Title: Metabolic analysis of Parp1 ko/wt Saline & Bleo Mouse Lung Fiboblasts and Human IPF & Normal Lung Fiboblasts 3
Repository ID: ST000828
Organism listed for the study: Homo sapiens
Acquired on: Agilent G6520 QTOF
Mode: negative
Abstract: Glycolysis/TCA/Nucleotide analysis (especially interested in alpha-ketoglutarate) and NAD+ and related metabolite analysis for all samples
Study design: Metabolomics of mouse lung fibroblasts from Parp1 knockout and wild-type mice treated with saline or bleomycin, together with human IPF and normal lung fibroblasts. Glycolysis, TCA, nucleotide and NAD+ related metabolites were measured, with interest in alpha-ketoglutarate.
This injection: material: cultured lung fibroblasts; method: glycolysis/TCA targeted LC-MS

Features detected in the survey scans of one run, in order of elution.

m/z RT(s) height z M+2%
325.020 2069 5.9e2 - -
423.089 2070 4.9e2 - -
276.931 2070 4.9e2 - -
417.074 2072 8.7e2 - -
150.938 2072 4.9e2 - -
152.933 2072 4.5e2 - -
345.093 2073 5.5e2 - -
388.818 2073 5.4e2 - -
1045.999 2074 6.0e2 - -
265.148 2074 5.1e2 - -
173.958 2075 6.3e2 - -
709.942 2075 5.8e2 - -
352.853 2075 5.1e2 - -
257.921 2076 5.2e2 - -
325.184 2076 5.0e2 - -
999.022 2077 5.7e2 - -
136.933 2077 5.6e2 - -
286.102 2077 5.2e2 - -
113.022 2077 5.0e2 - -
1034.982 2077 4.8e2 - -
262.059 2078 4.8e2 - -
1008.005 2079 6.5e2 - -
151.050 2079 5.1e2 - -
174.988 2080 6.9e2 - -
994.020 2080 5.2e2 - -
187.094 2080 4.9e2 - -
305.019 2081 6.9e2 - -
265.145 2081 5.1e2 - -
345.086 2081 4.9e2 - -
177.037 2082 7.6e2 - -
984.991 2082 5.3e2 - -
1031.009 2083 6.8e2 - -
253.219 2084 7.1e2 - -
223.020 2084 6.7e2 - -
715.973 2085 6.0e2 - -
271.088 2085 6.0e2 - -
757.982 2085 5.3e2 - -
347.003 2085 4.6e2 - -
195.030 2086 5.8e2 - -
357.929 2086 5.6e2 - -
725.526 2086 5.2e2 - -
436.089 2086 4.8e2 - -
386.816 2086 4.5e2 - -
130.085 2087 7.2e2 - -
233.921 2087 5.9e2 - -
257.924 2087 5.8e2 - -
341.005 2088 4.9e2 - -
593.979 2088 4.5e2 - -
199.165 2089 5.5e2 - -
183.004 2090 6.3e2 - -
271.162 2090 5.3e2 - -
357.934 2090 5.1e2 - -
423.091 2090 4.7e2 - -
259.924 2094 4.9e2 - -
